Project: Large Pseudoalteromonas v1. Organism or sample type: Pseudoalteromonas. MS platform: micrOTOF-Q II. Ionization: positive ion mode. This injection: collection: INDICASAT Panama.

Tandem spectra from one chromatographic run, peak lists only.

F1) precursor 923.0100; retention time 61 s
[
229.919 22
245.934 16
247.932 32
250.913 26
299.928 19
319.934 29
321.930 49
453.950 28
545.957 13
565.961 27
677.977 68
789.990 73
790.992 17
923.012 100
]

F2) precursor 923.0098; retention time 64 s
[
229.920 14
245.935 14
247.932 31
250.911 15
299.926 15
319.937 24
321.928 41
341.935 11
433.944 17
565.960 20
677.976 41
789.991 60
790.990 13
923.011 100
]

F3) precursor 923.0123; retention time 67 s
[
229.920 17
247.933 31
248.915 16
250.912 28
299.929 20
319.932 25
321.930 55
339.937 15
431.948 13
453.946 17
565.961 30
677.977 54
789.987 71
923.009 100
]

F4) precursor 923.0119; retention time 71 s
[
229.922 19
247.934 30
248.917 17
250.912 20
299.932 21
319.935 31
321.929 43
339.937 17
431.948 15
453.945 15
565.962 25
677.974 48
789.987 83
923.012 100
]

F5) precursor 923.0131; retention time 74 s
[
229.921 23
245.936 21
247.933 34
248.915 14
250.911 16
299.928 18
319.934 20
321.928 44
339.939 15
451.952 13
565.957 22
677.976 41
789.988 58
923.006 100
]

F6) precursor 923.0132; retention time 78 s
[
229.921 25
245.936 21
247.932 37
250.913 18
299.928 15
319.933 25
321.930 42
341.937 19
453.945 13
565.960 29
677.975 45
789.986 78
790.986 15
923.012 100
]

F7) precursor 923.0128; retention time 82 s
[
247.930 30
248.916 13
250.911 19
299.929 15
319.936 26
321.929 40
342.922 14
431.946 13
453.949 17
545.955 13
565.960 25
677.973 50
789.989 75
923.012 100
]

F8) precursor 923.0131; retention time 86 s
[
229.921 23
247.931 20
248.917 12
250.914 20
299.927 16
319.935 24
320.918 14
321.927 42
339.942 16
433.944 16
565.963 19
677.975 39
789.988 61
923.011 100
]

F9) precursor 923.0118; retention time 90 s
[
247.931 33
250.912 17
299.927 20
319.932 18
321.930 46
433.945 16
451.954 15
453.949 17
545.954 13
565.960 23
677.975 39
789.987 56
790.996 15
923.010 100
]

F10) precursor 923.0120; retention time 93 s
[
229.923 16
245.936 20
247.932 36
250.910 18
299.927 22
319.934 25
321.931 52
342.921 15
451.953 15
565.962 23
677.976 45
789.988 72
790.987 14
923.011 100
]

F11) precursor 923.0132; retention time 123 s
[
229.921 17
245.934 13
247.932 31
250.913 14
299.927 15
319.934 16
321.930 35
433.939 13
453.947 13
543.953 12
565.960 29
677.972 39
789.986 57
923.007 100
]

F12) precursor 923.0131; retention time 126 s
[
229.921 15
247.934 25
250.914 16
299.927 14
319.932 28
321.929 41
339.939 12
341.936 11
433.942 14
453.947 12
565.959 24
677.977 44
789.989 65
923.009 100
]

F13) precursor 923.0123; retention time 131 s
[
229.918 16
245.934 17
247.930 28
248.914 17
250.913 19
299.929 17
319.932 17
321.930 38
453.949 10
565.963 24
677.975 42
678.974 12
789.987 56
923.009 100
]

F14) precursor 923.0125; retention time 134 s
[
229.920 22
245.936 14
247.933 43
250.913 14
299.927 14
319.934 21
321.928 45
339.939 13
433.941 14
453.946 13
565.962 21
677.976 43
789.987 62
923.010 100
]

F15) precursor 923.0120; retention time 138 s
[
229.922 15
245.935 12
247.932 30
248.916 12
250.912 12
299.928 15
319.934 17
321.929 43
453.945 13
565.961 21
677.972 33
678.972 11
789.988 55
923.012 100
]

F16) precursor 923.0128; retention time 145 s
[
229.923 18
245.937 11
247.933 34
250.913 17
299.927 12
319.933 22
321.930 39
341.934 12
431.948 13
565.961 16
677.976 37
789.989 52
790.985 14
923.010 100
]

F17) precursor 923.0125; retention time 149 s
[
229.922 21
247.932 28
248.912 13
250.914 24
299.929 17
319.933 23
320.922 12
321.928 39
339.937 17
453.947 16
565.961 21
677.976 46
789.990 60
923.011 100
]

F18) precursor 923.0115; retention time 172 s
[
229.921 19
245.935 14
247.932 32
250.912 19
299.925 15
319.932 26
321.930 40
433.944 18
453.950 17
565.959 25
677.975 37
789.991 66
790.989 15
923.008 100
]

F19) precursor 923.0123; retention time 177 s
[
229.921 21
245.935 13
247.931 38
250.913 23
299.927 14
319.932 22
320.916 19
321.928 41
453.946 23
543.957 14
565.965 25
677.976 38
789.987 75
923.013 100
]

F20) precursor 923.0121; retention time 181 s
[
229.922 18
246.922 12
247.933 31
250.912 14
299.928 15
319.933 27
321.928 45
431.946 12
453.948 14
565.968 23
677.973 55
789.989 74
790.989 13
923.011 100
]

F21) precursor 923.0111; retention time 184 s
[
229.920 16
247.931 27
250.911 18
299.927 16
319.932 23
321.931 56
431.948 11
433.944 11
453.949 12
545.961 13
565.962 27
677.977 49
789.987 56
923.012 100
]

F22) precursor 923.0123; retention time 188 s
[
229.922 15
247.931 45
248.915 19
250.914 18
299.926 23
319.933 23
321.931 54
451.946 16
453.948 16
495.123 15
565.962 23
677.974 60
789.987 93
923.010 100
]

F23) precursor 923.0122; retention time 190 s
[
247.933 48
250.912 21
299.926 15
319.936 18
321.930 42
339.940 18
341.935 15
342.922 19
453.947 19
565.961 29
677.976 57
789.991 70
790.989 15
923.012 100
]

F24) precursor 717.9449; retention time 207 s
[
319.242 9
337.254 20
412.282 22
413.286 9
423.237 8
450.231 9
468.240 7
486.248 26
488.298 13
504.261 100
505.262 48
506.264 7
522.272 12
523.271 8
]

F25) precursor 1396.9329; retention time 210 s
[
319.238 7
337.254 24
338.256 8
412.281 100
413.286 23
430.292 54
431.300 11
448.304 22
449.311 7
466.315 25
467.318 8
488.295 10
504.266 3
]

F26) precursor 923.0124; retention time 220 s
[
229.920 16
247.932 29
250.911 16
299.928 21
319.935 26
321.929 42
339.943 13
433.944 14
453.944 16
495.122 16
565.963 24
677.975 44
789.986 78
923.010 100
]

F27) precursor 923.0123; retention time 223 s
[
229.922 21
247.932 32
248.913 18
250.913 19
299.927 17
319.936 33
321.930 44
433.938 16
453.952 17
495.124 22
565.963 31
677.975 45
789.991 65
923.008 100
]

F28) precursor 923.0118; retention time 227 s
[
229.921 23
247.930 26
248.915 28
250.911 23
299.928 22
319.937 25
321.929 58
453.949 24
495.126 24
565.962 26
677.978 58
789.990 80
790.991 19
923.010 100
]

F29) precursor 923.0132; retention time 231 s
[
229.921 24
245.935 14
247.932 30
248.916 14
250.911 19
299.930 20
319.935 25
321.929 40
431.949 13
495.124 24
565.959 25
677.976 37
789.988 67
923.009 100
]

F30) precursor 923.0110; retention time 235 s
[
229.920 30
245.935 22
247.931 33
248.915 22
250.911 21
319.934 23
321.929 40
339.943 18
453.947 24
495.123 41
565.965 32
677.972 56
789.992 73
923.013 100
]

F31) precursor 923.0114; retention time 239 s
[
229.919 17
247.933 33
250.911 18
299.930 27
319.934 24
320.920 17
321.930 44
453.946 16
495.127 80
496.132 22
565.961 26
677.977 43
789.990 72
923.011 100
]

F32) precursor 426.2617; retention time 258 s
[
149.019 75
150.024 8
193.047 100
194.048 7
237.076 48
269.041 7
281.103 15
282.105 5
297.039 16
313.070 14
341.066 46
359.075 17
385.092 23
403.106 5
]

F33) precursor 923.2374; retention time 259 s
[
247.933 44
250.914 30
299.932 25
319.934 56
320.921 19
321.929 47
431.949 20
433.936 17
453.947 24
495.127 90
565.960 25
677.978 67
789.991 100
790.998 20
]

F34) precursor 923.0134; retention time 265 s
[
245.937 15
247.933 33
250.912 20
299.929 16
319.932 25
321.930 48
339.940 14
342.922 17
431.214 16
545.958 15
565.962 19
677.977 54
789.989 73
923.012 100
]

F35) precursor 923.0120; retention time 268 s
[
229.923 19
245.938 17
247.931 38
250.912 17
311.260 16
319.932 39
321.930 40
431.216 62
433.940 16
474.258 20
565.962 17
677.975 46
789.988 57
923.013 100
]

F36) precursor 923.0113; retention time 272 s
[
246.923 17
247.932 40
250.914 37
299.929 19
319.931 25
320.920 22
321.931 56
342.922 16
433.940 15
453.944 22
565.965 33
677.976 55
789.991 72
923.012 100
]

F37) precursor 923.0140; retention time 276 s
[
229.922 20
245.937 17
247.933 37
250.912 18
299.929 18
319.934 29
321.929 35
339.944 13
433.943 13
453.950 13
565.958 37
677.973 49
789.990 79
923.005 100
]

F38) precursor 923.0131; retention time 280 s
[
229.920 38
245.939 17
247.932 31
250.913 34
319.937 34
320.918 18
321.930 62
342.921 23
453.945 24
565.965 21
677.976 61
789.988 64
790.994 18
923.011 100
]

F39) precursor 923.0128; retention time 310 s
[
229.923 23
247.931 39
248.917 15
250.911 23
299.928 23
319.934 28
321.931 41
341.937 20
431.944 18
565.967 28
677.974 48
789.989 75
790.986 14
923.013 100
]

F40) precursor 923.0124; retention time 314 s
[
229.920 38
245.936 19
247.931 30
248.915 18
250.910 34
299.929 16
319.934 35
321.930 53
341.934 16
433.944 17
565.962 33
677.972 56
789.989 65
923.008 100
]

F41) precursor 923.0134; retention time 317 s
[
229.922 13
247.933 33
248.916 13
250.912 18
299.927 14
319.936 24
321.927 38
433.939 13
453.949 12
565.961 27
677.974 44
789.989 74
790.987 14
923.011 100
]

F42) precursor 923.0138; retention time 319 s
[
229.923 17
245.934 19
247.931 39
250.914 27
299.927 16
319.935 28
321.932 49
339.940 19
453.949 16
545.950 15
565.960 22
677.980 41
789.990 61
923.008 100
]

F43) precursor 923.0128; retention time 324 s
[
247.931 35
248.916 16
250.913 14
319.934 26
321.930 49
339.938 13
453.947 14
545.948 13
565.960 21
677.974 37
678.968 13
789.985 62
790.998 16
923.012 100
]

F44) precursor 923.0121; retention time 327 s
[
229.917 16
245.937 13
247.932 29
248.919 14
250.914 18
299.928 12
319.933 23
321.928 36
433.943 14
453.950 13
565.963 30
677.975 44
789.993 64
923.008 100
]

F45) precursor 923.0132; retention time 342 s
[
245.936 20
247.932 28
248.918 16
250.911 22
299.930 12
319.933 25
321.930 51
453.951 16
563.967 15
565.965 36
677.979 55
789.989 88
790.988 13
923.014 100
]

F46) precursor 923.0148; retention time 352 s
[
229.921 23
245.937 17
247.931 51
250.913 29
258.963 13
299.926 24
319.933 30
321.931 50
341.935 15
433.942 15
565.963 26
677.979 71
789.986 61
923.013 100
]

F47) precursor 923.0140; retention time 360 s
[
247.929 50
248.915 14
250.912 14
319.932 48
320.920 12
321.929 39
433.942 13
453.943 15
565.960 27
677.977 52
678.973 13
789.989 60
790.985 15
923.009 100
]

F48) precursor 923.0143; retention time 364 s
[
229.922 16
247.933 37
248.916 19
250.912 29
299.931 17
319.939 25
321.929 37
342.924 16
411.939 20
431.952 16
565.959 21
677.977 45
789.990 79
923.011 100
]

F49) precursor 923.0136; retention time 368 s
[
229.922 19
247.933 44
250.909 32
299.930 17
319.932 37
321.929 53
341.929 24
431.944 16
433.943 17
453.945 18
565.961 34
677.975 42
789.986 85
923.007 100
]

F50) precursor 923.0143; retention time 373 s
[
245.934 19
247.930 40
250.914 24
299.928 21
319.932 23
320.919 16
321.931 36
339.941 17
453.952 19
565.962 29
677.978 47
789.990 69
790.985 17
923.006 100
]

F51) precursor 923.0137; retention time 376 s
[
229.922 17
245.942 11
247.934 23
250.913 18
299.927 12
319.933 25
321.927 22
431.948 10
451.952 10
453.954 12
565.963 13
677.977 33
789.987 50
923.009 100
]

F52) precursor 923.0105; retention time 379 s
[
229.925 17
247.930 26
248.913 16
250.912 20
319.935 34
320.920 17
321.930 47
433.945 20
453.954 17
543.967 17
565.962 22
677.978 46
789.993 61
923.016 100
]

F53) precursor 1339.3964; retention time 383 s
[
659.213 4
681.194 100
682.196 40
683.202 16
684.204 3
]

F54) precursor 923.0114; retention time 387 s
[
245.934 17
247.933 34
250.911 20
299.928 18
319.932 15
321.931 42
341.935 14
433.940 16
453.948 16
565.957 24
677.975 43
789.990 46
790.999 13
923.011 100
]

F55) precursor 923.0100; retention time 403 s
[
229.922 20
245.936 15
247.931 29
250.911 30
259.938 13
319.933 17
321.930 34
339.936 13
341.937 15
451.955 17
565.968 16
677.976 40
789.988 64
923.009 100
]

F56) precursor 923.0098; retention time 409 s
[
246.926 18
247.931 27
248.919 12
250.912 35
299.929 14
319.932 27
321.929 50
433.945 16
453.948 18
543.957 22
565.963 31
677.971 39
789.990 88
923.007 100
]

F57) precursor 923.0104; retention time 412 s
[
229.923 24
245.937 20
246.920 19
247.934 42
250.911 24
299.925 19
319.935 40
321.927 45
339.936 21
565.963 19
677.976 60
789.991 77
790.980 15
923.015 100
]

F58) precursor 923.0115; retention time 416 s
[
245.934 15
246.922 17
247.932 30
248.915 18
250.910 22
299.931 26
319.933 18
321.930 37
451.949 14
453.953 22
565.965 19
677.978 60
789.987 81
923.011 100
]

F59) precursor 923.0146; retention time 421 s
[
247.932 25
248.919 18
250.912 29
299.931 17
319.933 25
321.936 28
341.935 16
431.952 18
433.949 16
565.963 29
677.974 56
789.985 65
790.991 22
923.014 100
]

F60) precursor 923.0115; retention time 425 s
[
229.918 14
247.931 32
248.917 16
250.913 17
299.930 28
319.928 23
321.928 38
341.936 13
431.952 15
545.951 13
565.966 21
677.977 69
789.989 57
923.014 100
]

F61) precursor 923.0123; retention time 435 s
[
229.923 25
245.937 16
247.931 38
248.915 19
250.910 19
299.928 21
319.934 24
321.931 48
341.935 21
433.940 15
565.961 29
677.978 53
789.991 58
923.013 100
]

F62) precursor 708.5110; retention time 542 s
[
251.046 18
327.080 55
328.083 10
383.143 24
384.141 12
439.202 64
440.205 16
495.265 100
496.268 44
551.330 23
552.335 9
607.392 5
]

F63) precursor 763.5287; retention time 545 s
[
257.080 7
272.102 9
325.142 8
340.163 7
763.526 100
]

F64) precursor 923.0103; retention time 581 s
[
229.924 17
245.937 22
247.933 44
250.911 21
259.929 13
299.927 12
319.937 22
321.930 48
339.936 14
431.949 18
677.982 40
789.994 65
790.992 16
923.013 100
]

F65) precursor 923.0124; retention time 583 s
[
229.919 17
245.938 12
247.932 30
250.914 15
299.932 13
319.934 25
321.930 40
339.936 20
451.953 13
453.945 13
565.970 24
677.975 50
789.991 62
923.012 100
]

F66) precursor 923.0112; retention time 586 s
[
229.920 25
247.931 28
248.914 23
250.911 32
299.927 28
319.934 28
321.930 76
341.930 21
453.951 20
565.963 31
677.980 51
789.993 85
790.989 18
923.014 100
]

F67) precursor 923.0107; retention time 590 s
[
229.922 17
245.935 16
247.932 41
248.915 17
250.910 32
299.930 18
319.935 31
321.929 59
342.922 16
453.953 19
565.963 20
677.974 46
789.989 90
923.010 100
]

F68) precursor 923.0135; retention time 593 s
[
229.921 18
247.933 39
250.911 18
299.928 20
319.935 25
321.931 54
339.938 16
433.941 15
453.947 17
565.958 28
677.974 45
789.989 74
790.988 16
923.012 100
]

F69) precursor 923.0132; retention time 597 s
[
229.921 18
245.935 18
247.932 26
250.912 23
299.929 17
319.931 24
321.929 39
431.944 14
433.942 15
453.948 17
565.959 20
677.976 54
789.989 60
923.010 100
]

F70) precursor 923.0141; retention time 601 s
[
229.922 14
245.937 13
247.932 37
248.917 14
250.912 15
299.929 26
319.932 19
321.930 47
339.942 12
565.963 29
677.974 52
789.990 64
790.993 12
923.013 100
]
